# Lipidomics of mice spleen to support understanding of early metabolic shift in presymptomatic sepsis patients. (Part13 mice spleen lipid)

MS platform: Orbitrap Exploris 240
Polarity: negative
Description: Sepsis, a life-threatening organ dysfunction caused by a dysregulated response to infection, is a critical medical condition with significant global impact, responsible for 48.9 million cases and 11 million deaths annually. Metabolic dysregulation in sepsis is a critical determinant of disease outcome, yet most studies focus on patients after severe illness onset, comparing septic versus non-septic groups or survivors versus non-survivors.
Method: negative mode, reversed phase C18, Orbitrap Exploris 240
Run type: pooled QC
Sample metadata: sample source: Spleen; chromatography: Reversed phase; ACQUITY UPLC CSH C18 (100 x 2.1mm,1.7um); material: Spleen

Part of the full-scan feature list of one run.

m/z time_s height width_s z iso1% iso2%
420.068 184 3.7e5 5 - - -
428.099 184 2.2e5 3 - - -
215.868 184 1.9e5 7 - - -
734.018 186 1.9e6 4 1 53 104
738.013 186 8.8e5 3 1 39 -
207.837 186 2.2e5 7 - - -
210.950 186 4.8e5 8 - - -
256.955 186 4.2e5 5 - - -
219.845 186 4.1e5 7 - - -
651.101 186 3.9e5 2 - - -
729.995 186 3.0e5 3 1 65 -
221.842 186 2.8e5 7 - - -
670.028 186 2.6e5 3 - - -
299.002 186 2.0e5 3 - - -
205.840 186 1.9e5 8 - - -
712.068 186 1.9e5 3 - - -
522.136 187 6.4e5 2 - - -
571.111 187 3.1e5 4 1 40 46
709.096 187 3.0e5 3 1 56 -
493.242 187 2.5e5 8 1 31 -
655.068 188 1.7e6 3 1 56 45
297.047 188 1.6e6 3 - - -
224.027 188 5.5e5 3 - - -
486.159 188 3.6e5 3 - - -
225.025 188 3.5e5 3 - - -
701.073 188 2.4e5 3 1 61 43
299.043 188 2.4e5 3 - - -
508.122 188 2.0e5 14 - - -
717.105 189 9.9e5 5 1 63 48
700.168 189 4.5e5 6 1 30 -
570.211 189 4.2e5 6 1 33 -
772.454 189 4.0e5 3 1 51 -
447.063 189 2.6e5 7 - - -
762.425 189 2.4e5 3 - - -
378.918 189 2.2e5 7 - - -
311.169 189 1.8e6 4 1 21 5
421.226 189 1.3e6 5 1 25 -
339.200 189 1.0e6 4 1 19 -
297.153 189 9.2e5 4 1 15 -
502.223 189 7.1e5 5 1 35 -
791.582 189 6.0e5 3 1 53 -
265.148 189 5.4e5 4 - - -
403.306 189 4.2e5 3 - - -
291.200 189 3.8e5 4 - - -
249.978 189 3.6e5 8 - - -
248.900 189 3.3e5 5 - - -
739.566 189 2.9e5 3 1 33 -
293.179 189 2.9e5 4 - - -
309.174 189 2.8e5 4 - - -
310.931 189 2.4e5 22 - - -
541.257 189 2.3e5 6 1 39 -
305.216 189 2.2e5 5 - - -
1081.903 189 2.1e5 3 - - -
1470.182 189 2.1e5 3 1 61 -
807.576 189 2.1e5 4 - - -
781.557 189 1.9e5 3 1 60 50
304.914 190 1.3e6 157 - - -
731.065 190 1.2e6 4 1 60 46
808.572 190 1.1e6 4 1 44 14
277.184 190 5.2e5 4 1 20 -
457.226 190 5.0e5 5 1 37 -
632.181 190 4.9e5 5 1 33 -
281.249 190 3.8e5 3 - - -
821.115 190 3.7e5 3 1 70 59
445.275 190 3.2e5 6 - - -
625.166 190 3.1e5 4 - - -
457.298 190 3.1e5 6 1 37 -
626.167 190 2.1e5 3 1 39 -
353.200 190 2.0e5 4 - - -
299.026 191 9.8e5 5 1 18 13
371.066 191 8.4e5 7 1 31 16
235.926 191 3.4e5 30 - - -
523.252 191 2.5e5 6 - - -
581.048 191 2.0e5 5 1 51 -
597.079 191 1.0e6 3 - - -
598.080 191 6.7e5 3 1 53 -
492.194 191 6.7e5 7 1 26 -
519.104 191 3.3e5 4 1 50 -
669.120 191 2.4e5 4 - - -
777.072 191 1.9e5 3 1 78 67
486.159 192 3.5e5 3 1 25 -
633.075 192 3.1e5 3 - - -
480.170 192 2.3e5 3 - - -
711.095 192 2.1e5 3 - - -
707.076 192 1.9e5 3 1 64 -
522.136 193 7.6e5 3 - - -
709.098 193 5.4e5 3 - - -
785.092 193 5.3e5 3 1 68 -
631.078 193 4.1e5 3 - - -
493.242 193 3.6e5 4 - - -
645.133 193 2.5e5 3 - - -
505.172 193 2.0e5 3 - - -
215.868 193 2.0e5 3 - - -
646.133 193 2.0e5 3 - - -
746.046 193 7.2e5 2 - - -
754.076 193 5.7e5 3 1 68 46
757.074 193 5.5e5 3 - - -
207.837 193 2.1e5 3 - - -
684.061 194 1.0e6 3 1 42 -
676.028 194 7.6e5 5 1 33 33
